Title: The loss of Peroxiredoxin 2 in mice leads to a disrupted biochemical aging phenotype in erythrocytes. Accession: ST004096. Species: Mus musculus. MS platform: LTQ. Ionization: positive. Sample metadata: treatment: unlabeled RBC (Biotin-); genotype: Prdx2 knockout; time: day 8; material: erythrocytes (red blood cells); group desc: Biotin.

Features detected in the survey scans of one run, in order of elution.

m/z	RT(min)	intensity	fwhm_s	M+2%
413.9	6.26	2.1e4	2	-
774.5	6.26	2.1e4	6	-
873.9	6.26	2.0e4	2	-
800.6	6.26	1.9e4	4	-
753.3	6.26	1.8e4	3	-
459.4	6.26	1.6e4	3	-
707.7	6.26	1.3e4	2	-
906.0	6.26	1.3e4	4	-
588.5	6.26	1.2e4	4	-
677.4	6.26	1.2e4	6	-
679.6	6.26	1.1e4	3	-
200.1	6.27	6.9e4	23	-
329.9	6.27	6.8e4	15	-
413.3	6.27	5.8e4	11	-
851.2	6.27	3.6e4	6	-
552.1	6.27	3.3e4	4	-
376.2	6.27	3.2e4	8	-
524.5	6.27	2.7e4	6	-
431.5	6.27	2.5e4	2	-
759.5	6.27	2.0e4	7	-
400.2	6.27	1.8e4	7	-
866.1	6.27	1.8e4	9	-
378.3	6.27	1.7e4	11	-
491.1	6.27	1.7e4	3	-
388.3	6.27	1.4e4	5	-
903.6	6.27	1.3e4	5	-
717.2	6.27	1.2e4	3	-
358.3	6.27	1.1e4	3	-
663.1	6.27	1.1e4	3	-
880.5	6.27	1.1e4	2	-
627.2	6.27	8.5e3	4	-
792.3	6.27	6.4e4	2	-
179.1	6.27	5.4e4	13	-
318.1	6.27	5.1e4	5	-
100.2	6.27	4.2e4	22	-
432.6	6.27	4.2e4	4	-
530.2	6.27	2.3e4	5	-
703.6	6.27	2.2e4	2	-
517.2	6.27	1.7e4	4	-
569.6	6.27	1.6e4	2	-
374.5	6.27	1.5e4	4	-
550.2	6.27	1.3e4	5	-
787.4	6.27	1.1e4	2	-
483.7	6.27	9.8e3	4	-
462.0	6.27	8.0e3	7	-
318.6	6.28	4.1e4	8	-
519.2	6.28	3.5e4	3	-
280.1	6.28	3.4e4	19	-
256.1	6.28	3.0e4	14	-
475.7	6.28	2.0e4	2	-
557.2	6.28	1.8e4	2	-
429.3	6.28	1.7e4	7	-
657.1	6.28	1.6e4	5	-
476.4	6.28	1.6e4	4	-
309.3	6.28	1.6e4	3	-
379.4	6.28	1.5e4	2	-
430.5	6.28	1.2e4	2	-
702.2	6.28	1.2e4	2	-
371.3	6.28	1.2e4	8	-
895.5	6.28	1.0e4	3	-
640.0	6.28	9.4e3	3	-
563.9	6.28	8.7e3	5	-
646.1	6.28	7.7e3	3	-
304.0	6.29	4.1e4	9	-
529.2	6.29	2.6e4	4	-
302.0	6.29	2.5e4	6	-
813.4	6.29	1.8e4	2	-
412.5	6.29	4.2e4	6	-
213.0	6.29	3.1e4	16	-
302.9	6.29	3.1e4	4	-
319.9	6.29	2.8e4	8	-
327.9	6.29	2.3e4	4	-
583.9	6.29	1.4e4	1	-
546.1	6.30	6.5e4	3	-
409.6	6.30	5.0e4	11	-
326.9	6.30	4.1e4	2	-
320.7	6.30	3.7e4	2	-
806.7	6.30	3.5e4	4	-
570.1	6.30	2.7e4	2	-
191.1	6.30	2.5e4	6	-
608.1	6.30	2.4e4	2	-
312.3	6.30	2.2e4	7	-
340.3	6.30	2.0e4	9	-
290.0	6.30	1.8e4	13	-
502.0	6.30	1.5e4	2	-
522.1	6.30	1.4e4	6	-
631.9	6.30	1.4e4	3	-
585.1	6.30	1.1e4	3	-
766.2	6.30	1.1e4	2	-
380.3	6.30	7.6e3	7	-
645.3	6.30	7.6e3	2	-
549.3	6.30	7.5e3	2	-
805.0	6.31	5.9e4	5	-
223.1	6.31	5.2e4	24	-
806.1	6.31	4.9e4	5	-
286.1	6.31	2.3e4	11	-
291.0	6.31	1.7e4	8	-
252.1	6.31	1.6e4	6	-
430.0	6.31	1.1e4	5	-
573.3	6.31	8.9e3	2	-
292.0	6.32	3.4e4	5	-
289.0	6.32	2.0e4	9	-
275.1	6.32	1.9e4	2	-
282.1	6.32	1.6e4	7	-
387.3	6.32	1.3e4	9	-
370.2	6.32	9.7e3	4	-
442.9	6.32	7.7e3	3	-
114.2	6.32	4.9e4	45	-
178.0	6.32	4.7e4	49	-
261.1	6.32	2.6e4	4	-
254.1	6.32	2.1e4	21	-
293.1	6.32	2.0e4	9	-
577.9	6.32	1.9e4	3	-
385.3	6.32	1.9e4	11	-
389.0	6.32	1.6e4	4	-
389.9	6.32	1.3e4	3	-
267.4	6.32	1.0e4	4	-
342.1	6.32	1.0e4	7	-
362.7	6.32	1.0e4	4	-
230.1	6.33	3.6e4	8	-
274.1	6.33	3.4e4	7	-
216.1	6.33	2.5e4	16	-
287.0	6.33	2.3e4	16	-
244.1	6.33	2.3e4	7	-
159.1	6.33	2.2e4	42	-
238.1	6.33	1.5e4	11	-
156.2	6.33	1.3e4	5	-
375.6	6.33	1.3e4	4	-
378.7	6.33	8.5e3	3	-
351.8	6.33	7.6e3	5	-
500.2	6.33	7.4e3	3	-
245.4	6.34	6.9e4	4	-
278.2	6.34	5.2e4	5	-
130.2	6.34	5.2e4	9	-
184.1	6.34	5.1e4	21	-
227.1	6.34	2.7e4	12	-
225.1	6.34	2.4e4	18	-
272.1	6.34	2.4e4	7	-
309.9	6.34	2.1e4	11	-
372.3	6.34	1.5e4	5	-
387.9	6.34	1.2e4	5	-
350.2	6.34	1.2e4	5	-
333.2	6.34	1.1e4	5	-
358.1	6.34	1.1e4	5	-
106.2	6.34	8.9e3	8	-
351.3	6.34	8.2e3	6	-
232.0	6.34	3.5e4	9	-
190.1	6.34	3.2e4	11	-
214.1	6.34	2.6e4	16	-
243.1	6.34	2.3e4	7	-
415.3	6.34	2.1e4	5	-
258.1	6.34	2.0e4	13	-
424.8	6.34	1.2e4	3	-
365.1	6.34	1.0e4	7	-
441.0	6.34	8.8e3	7	-
233.2	6.35	2.8e4	14	-
218.1	6.35	2.8e4	20	-
220.1	6.35	2.7e4	18	-
288.1	6.35	2.7e4	15	-
228.1	6.35	2.2e4	9	-
104.2	6.35	2.1e4	30	-
314.1	6.35	2.1e4	12	-
276.1	6.35	1.8e4	8	-
335.1	6.35	1.6e4	7	-
326.3	6.35	1.4e4	11	-
455.9	6.35	1.1e4	4	-
122.2	6.35	1.1e4	13	-
171.2	6.36	5.3e4	34	-
136.2	6.36	5.1e4	17	-
295.0	6.36	4.2e4	9	-
329.2	6.36	2.6e4	5	-
141.2	6.36	2.3e4	20	-
146.1	6.36	2.3e4	26	-
271.1	6.36	2.2e4	27	-
406.1	6.36	2.1e4	2	-
352.2	6.36	9.0e3	8	-
212.1	6.36	4.6e4	25	-
309.0	6.36	3.4e4	10	-
210.9	6.36	3.2e4	30	-
262.0	6.36	2.3e4	11	-
160.1	6.36	1.9e4	30	-
285.1	6.36	1.8e4	14	-
116.2	6.36	1.7e4	26	-
250.1	6.36	1.7e4	17	-
242.1	6.36	1.7e4	10	-
381.3	6.36	1.2e4	7	-
359.9	6.36	1.1e4	4	-
422.4	6.36	1.1e4	4	-
352.9	6.36	1.0e4	2	-
361.1	6.36	9.6e3	5	-
445.0	6.36	8.5e3	3	-
147.1	6.37	5.2e4	39	-
170.1	6.37	3.6e4	25	-
296.0	6.37	3.1e4	22	-
231.1	6.37	2.6e4	9	-
482.8	6.37	2.4e4	18	-
269.2	6.37	2.3e4	9	-
316.1	6.37	2.2e4	10	-
363.8	6.37	1.8e4	6	-
237.1	6.37	1.5e4	15	-
